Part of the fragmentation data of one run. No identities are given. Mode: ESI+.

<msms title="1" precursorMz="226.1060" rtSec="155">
<mzs>85.1064 97.0988 105.0392 121.0975 123.0369 123.1134 143.0745 153.1270 184.9379 191.1853 207.1389 209.1529 209.1825 226.1035</mzs>
<intensities>105 28 63 87 91 118 134 54 110 69 225 170 98 999</intensities>
</msms>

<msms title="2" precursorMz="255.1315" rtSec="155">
<mzs>95.0450 97.1018 101.0953 109.0675 111.0749 125.0920 135.0786 149.1376 153.1477 157.1168 177.0534 177.0905 180.0820 183.1772 185.0540 191.1739 195.0994 195.2100 196.9238 199.1698 237.1440 237.2220 238.2168 252.9434 255.1293</mzs>
<intensities>192 204 148 189 163 245 242 171 50 168 157 157 171 219 171 163 511 112 44 95 236 999 145 127 367</intensities>
</msms>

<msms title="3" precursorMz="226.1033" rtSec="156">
<mzs>97.0993 114.0215 123.0809 127.0722 135.1132 161.9729 173.1286 191.1419 192.1464 204.9687 207.0718 209.1559 209.1853 226.1022</mzs>
<intensities>77 119 128 155 82 74 105 114 135 102 93 128 104 999</intensities>
</msms>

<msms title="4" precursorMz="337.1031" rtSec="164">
<mzs>177.0904 181.0642 187.0770 188.0449 195.0991 197.0435 246.1554 249.1117 254.7180 257.1385 277.1406 305.0897 311.1722 325.1975 329.1978 335.1559 335.1911 337.1032</mzs>
<intensities>85 81 74 68 59 46 77 43 27 43 38 82 35 38 42 99 80 999</intensities>
</msms>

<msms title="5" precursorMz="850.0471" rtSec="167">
<mzs>227.9372 246.9206 248.9167 275.9419 329.1464 344.1792 352.1556 367.2102 371.0020 373.1059 429.2072 431.9472 451.9583 462.0047 505.1249 513.9339 543.9574 563.9812 583.9822 614.1467 656.2600 675.9673 693.9988 696.0052 808.0020 809.0023 848.4021 850.0493</mzs>
<intensities>65 56 90 67 53 72 86 55 59 53 53 53 66 87 116 72 72 66 59 76 69 176 54 54 999 186 69 411</intensities>
</msms>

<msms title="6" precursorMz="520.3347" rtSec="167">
<mzs>89.0597 133.0884 165.9681 166.0866 179.0664 197.2210 207.1243 219.1011 221.1344 229.9205 249.1134 267.1562 275.0725 281.1597 291.1616 339.1938 339.9411 341.1736 342.9343 351.1404 415.2551 418.1586 442.2648 503.3029 504.3063 517.2349 517.2809 518.2736</mzs>
<intensities>602 500 458 390 328 294 397 328 595 301 397 260 376 404 363 363 226 328 301 240 609 260 315 999 404 541 308 739</intensities>
</msms>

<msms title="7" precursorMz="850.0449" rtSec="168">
<mzs>180.0800 238.9528 245.9338 268.0035 317.9436 319.9386 328.9556 339.9429 344.0135 352.9753 391.9895 431.9442 441.9973 451.9638 472.9584 486.1709 543.9655 544.9702 548.2200 563.9603 620.2666 675.9667 675.9985 695.9724 808.0028 808.9985 810.0085 850.0527</mzs>
<intensities>62 46 70 45 58 42 70 83 56 54 44 59 55 57 105 62 80 46 45 47 44 59 118 42 999 191 51 364</intensities>
</msms>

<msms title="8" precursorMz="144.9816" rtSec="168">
<mzs>121.9609 122.0211 127.9421 144.9837</mzs>
<intensities>117 237 80 999</intensities>
</msms>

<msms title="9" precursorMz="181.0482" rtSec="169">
<mzs>173.0675 181.0495</mzs>
<intensities>105 999</intensities>
</msms>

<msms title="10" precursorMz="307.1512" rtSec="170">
<mzs>120.0812 167.0670 173.0918 182.1119 185.0213 185.1021 205.1182 211.1285 213.1080 224.0789 251.1236 257.0681 266.0376 288.1553 289.1349 289.1440 305.1384 307.1500</mzs>
<intensities>68 66 68 74 87 83 64 56 59 73 36 92 34 43 38 59 120 999</intensities>
</msms>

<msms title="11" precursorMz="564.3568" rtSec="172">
<mzs>133.0857 175.1130 177.1076 181.0599 233.0271 235.1168 247.1269 249.1159 257.1450 260.0554 280.1707 281.0993 283.1577 294.0646 296.1731 307.1445 322.9938 323.1522 377.0595 387.0976 387.1461 441.2656 459.1208 500.2491 547.3373 548.3395 561.3073 564.3638</mzs>
<intensities>180 129 80 68 107 82 69 94 69 137 60 94 110 68 68 99 82 60 65 76 168 67 61 94 237 94 80 999</intensities>
</msms>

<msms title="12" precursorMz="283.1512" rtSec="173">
<mzs>97.0996 110.0716 123.0378 123.1124 125.1325 165.1289 167.0748 181.0500 207.2050 210.1274 211.1666 213.1872 219.0206 225.2222 239.0041 241.1070 243.2300 247.2558 248.2454 261.2409 265.1516 267.2034 281.1336 283.1484</mzs>
<intensities>398 157 180 296 296 314 430 148 259 180 143 282 264 134 176 120 250 375 162 153 393 213 116 999</intensities>
</msms>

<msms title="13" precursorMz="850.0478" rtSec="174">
<mzs>164.9595 228.9050 243.9415 244.1505 252.0220 256.9630 331.1219 350.9727 352.1695 359.9550 368.9947 389.9822 413.0871 427.2759 439.9977 451.9562 453.2626 533.1578 543.9594 575.1986 617.2185 675.8033 676.0021 808.0000 808.4461 809.0050 826.9685 850.0463</mzs>
<intensities>59 62 57 62 55 69 50 83 70 61 54 67 55 67 71 53 59 56 85 51 50 53 65 999 52 149 56 403</intensities>
</msms>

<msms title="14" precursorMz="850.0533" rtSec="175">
<mzs>181.1163 225.9170 227.9240 236.9542 244.9350 265.0642 299.0556 299.9211 306.1354 329.9852 339.9492 345.9174 352.1938 383.1099 411.9332 435.1999 476.1577 543.9537 543.9846 563.1861 563.9782 604.2108 675.9772 693.9919 797.4122 807.9966 808.9991 850.0494</mzs>
<intensities>85 80 121 81 118 91 91 95 77 131 78 97 78 82 105 93 118 158 131 103 94 87 200 81 83 999 154 374</intensities>
</msms>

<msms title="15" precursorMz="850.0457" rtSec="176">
<mzs>173.9901 232.9195 233.9829 246.9455 247.9332 250.1532 256.9612 279.1277 339.9405 355.1265 357.9613 362.0476 400.0052 417.1312 431.8646 438.1798 440.0037 467.2530 490.1024 543.9799 559.3483 563.9786 577.2195 675.9836 759.0348 808.0015 809.0016 850.0489</mzs>
<intensities>92 92 66 62 79 79 80 77 166 89 72 58 58 66 58 69 71 85 96 59 95 114 99 171 65 999 116 319</intensities>
</msms>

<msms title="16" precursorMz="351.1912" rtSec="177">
<mzs>101.0676 107.0719 133.0834 142.9976 177.0460 191.0190 193.1188 203.1062 203.1369 219.1090 223.1142 228.9793 235.1568 255.1379 260.1687 282.1148 291.1231 296.0563 312.0914 327.1507 328.1383 331.1922 331.2361 332.2525 335.0884 349.1971 351.1861</mzs>
<intensities>131 94 133 117 147 115 37 99 73 110 140 80 66 76 78 108 115 87 78 44 110 147 101 124 115 110 999</intensities>
</msms>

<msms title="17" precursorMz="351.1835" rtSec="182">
<mzs>130.0669 133.0862 159.0841 166.0829 167.0703 169.1177 170.9939 180.0728 183.0690 205.9829 219.0275 223.1145 225.0021 227.1112 229.1438 283.1509 285.1810 300.1500 303.1827 310.0855 314.1661 327.1647 333.1698 335.1439 340.2253 348.6961 349.1852 351.1794</mzs>
<intensities>87 178 87 113 99 102 61 81 126 88 66 88 114 100 87 116 76 69 114 78 57 113 78 125 66 61 175 999</intensities>
</msms>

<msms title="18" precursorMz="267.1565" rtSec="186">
<mzs>91.0558 98.0266 99.0442 101.0623 107.0888 109.0979 123.0836 163.0715 163.1058 175.0454 176.1177 177.0051 179.1109 191.1061 197.1242 209.1187 232.2160 245.0767 249.1095 249.1494 249.2109 251.1595 251.1950 263.0811 264.0792 265.1464 267.1543</mzs>
<intensities>69 161 90 90 320 98 75 130 88 120 137 86 106 80 124 359 96 110 82 267 47 143 137 236 122 92 999</intensities>
</msms>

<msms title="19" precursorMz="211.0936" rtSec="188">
<mzs>97.1020 109.0988 112.1223 143.0091 143.0639 167.0664 175.1141 175.1463 193.1507 211.0902</mzs>
<intensities>116 84 169 159 120 144 101 176 106 999</intensities>
</msms>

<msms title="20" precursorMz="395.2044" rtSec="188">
<mzs>125.0957 146.0601 167.0687 184.0756 188.1013 195.0623 211.0637 215.1110 263.1212 283.1646 289.1685 303.1876 313.0668 317.1980 320.1132 333.1661 337.1037 347.1668 348.2015 351.1768 361.1985 377.1850 391.2354 393.1122 393.1869 393.2104 395.2015</mzs>
<intensities>160 116 171 169 99 106 139 72 82 82 97 51 125 42 106 220 201 125 101 154 95 63 46 76 106 99 999</intensities>
</msms>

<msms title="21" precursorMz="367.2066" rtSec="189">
<mzs>145.0996 154.0472 163.0709 165.0927 173.0578 198.1185 205.0866 212.0933 221.1148 227.0477 246.1111 247.1788 249.9857 253.1102 299.1345 303.1475 307.1457 309.1659 313.1796 317.1927 331.1881 333.2018 347.1470 348.1799 350.1945 365.1334 365.1927 367.2048</mzs>
<intensities>152 119 127 210 119 167 140 107 112 188 96 91 119 167 150 91 215 243 160 112 256 104 147 99 180 591 578 999</intensities>
</msms>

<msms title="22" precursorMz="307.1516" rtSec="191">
<mzs>92.0579 109.0634 113.0562 121.0407 121.0995 183.0985 189.1255 189.1495 195.0984 199.1012 201.0923 210.1581 219.1787 227.1651 228.1457 247.1410 249.1097 249.2097 271.1616 291.1323 294.0522 303.1735 305.1254 305.1716 305.2119 307.1476</mzs>
<intensities>97 125 82 143 100 113 147 97 88 127 111 105 46 109 82 80 86 113 94 507 82 117 193 66 139 999</intensities>
</msms>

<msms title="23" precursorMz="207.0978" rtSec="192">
<mzs>99.0409 101.0592 106.9467 137.0802 149.0986 191.0706 207.0965</mzs>
<intensities>137 42 65 87 93 115 999</intensities>
</msms>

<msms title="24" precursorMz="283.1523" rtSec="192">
<mzs>109.0986 111.0760 113.1199 121.1006 125.0921 167.1124 179.1413 181.1569 191.1010 197.1502 225.1162 225.2211 237.2231 238.1368 239.1389 241.2214 242.9733 243.2246 248.2429 253.0969 259.1207 265.1371 267.2053 283.1493</mzs>
<intensities>154 137 123 116 121 133 90 272 109 97 116 111 90 107 178 128 99 168 135 109 85 125 208 999</intensities>
</msms>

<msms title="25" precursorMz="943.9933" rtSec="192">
<mzs>186.0163 245.0157 303.1016 318.1116 318.2411 325.1937 337.0289 337.1411 347.1533 351.1803 356.8685 383.2213 424.2379 427.0535 440.9810 463.1624 527.1973 538.1726 550.1666 577.2262 683.1891 729.1938 745.1839 766.3111 773.0588 777.2930 854.3362 944.0050</mzs>
<intensities>88 141 212 88 118 111 95 104 143 99 92 150 102 164 95 92 92 131 161 118 92 118 104 95 122 136 99 999</intensities>
</msms>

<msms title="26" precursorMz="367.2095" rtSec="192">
<mzs>95.0881 157.0926 162.0113 165.1037 181.1545 187.1481 191.1078 222.1045 229.1513 249.1954 265.1482 269.1824 297.1822 300.0804 309.1631 314.1488 317.0976 319.3393 327.2254 331.1855 342.1736 345.0385 349.2090 350.1977 351.2066 365.1145 365.1870 367.2136</mzs>
<intensities>191 172 138 122 138 154 148 135 135 156 154 127 146 135 228 122 135 103 117 175 119 143 109 114 130 98 262 999</intensities>
</msms>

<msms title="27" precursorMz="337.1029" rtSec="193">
<mzs>83.0470 97.0642 119.0890 123.0795 173.0766 174.0761 176.0704 191.0917 200.1443 213.0401 222.0787 223.1334 232.1450 245.1161 259.1196 283.2036 299.1287 301.1808 302.1821 311.1935 312.1876 321.2180 333.2053 335.1432 335.1816 337.1041</mzs>
<intensities>107 136 101 82 201 86 115 147 73 84 126 63 91 65 75 87 63 47 150 119 135 89 87 75 789 999</intensities>
</msms>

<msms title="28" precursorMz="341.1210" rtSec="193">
<mzs>123.0790 154.0916 163.0734 167.1046 179.1133 181.0497 193.0485 199.0620 211.1390 227.1206 263.1594 281.0964 289.1601 293.1703 295.1997 297.1446 301.1735 302.6733 305.1118 305.1836 317.1931 321.1991 325.0999 325.1685 335.1836 339.1228 339.1943 341.1201</mzs>
<intensities>239 142 434 173 166 930 198 201 166 250 142 163 208 201 163 243 166 205 173 180 177 191 312 371 191 243 163 999</intensities>
</msms>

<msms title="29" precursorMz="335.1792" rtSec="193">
<mzs>144.9943 173.0740 173.1438 178.0578 181.0579 189.0894 193.0871 218.9603 241.1352 253.1498 254.1927 291.1673 298.1803 311.1879 319.1283 333.1790 335.1790</mzs>
<intensities>68 175 31 159 150 198 201 156 147 133 76 226 224 113 122 85 999</intensities>
</msms>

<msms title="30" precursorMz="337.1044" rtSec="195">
<mzs>135.0801 166.1562 173.0840 195.1018 220.1343 222.0828 277.1505 279.1168 285.1300 313.0658 314.1387 317.1679 325.8959 335.1422 335.1819 337.1039</mzs>
<intensities>111 68 105 84 74 58 67 78 54 86 75 112 21 94 240 999</intensities>
</msms>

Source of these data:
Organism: Homo sapiens
Acquired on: maXis
Study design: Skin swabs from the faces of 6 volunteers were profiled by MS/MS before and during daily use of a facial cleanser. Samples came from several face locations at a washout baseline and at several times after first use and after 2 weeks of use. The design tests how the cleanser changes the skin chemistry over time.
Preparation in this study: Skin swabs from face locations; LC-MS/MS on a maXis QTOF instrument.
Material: facial skin swab
Time: day 14, 88 hours after use
Treatment: Colgate facial cleanser
Title: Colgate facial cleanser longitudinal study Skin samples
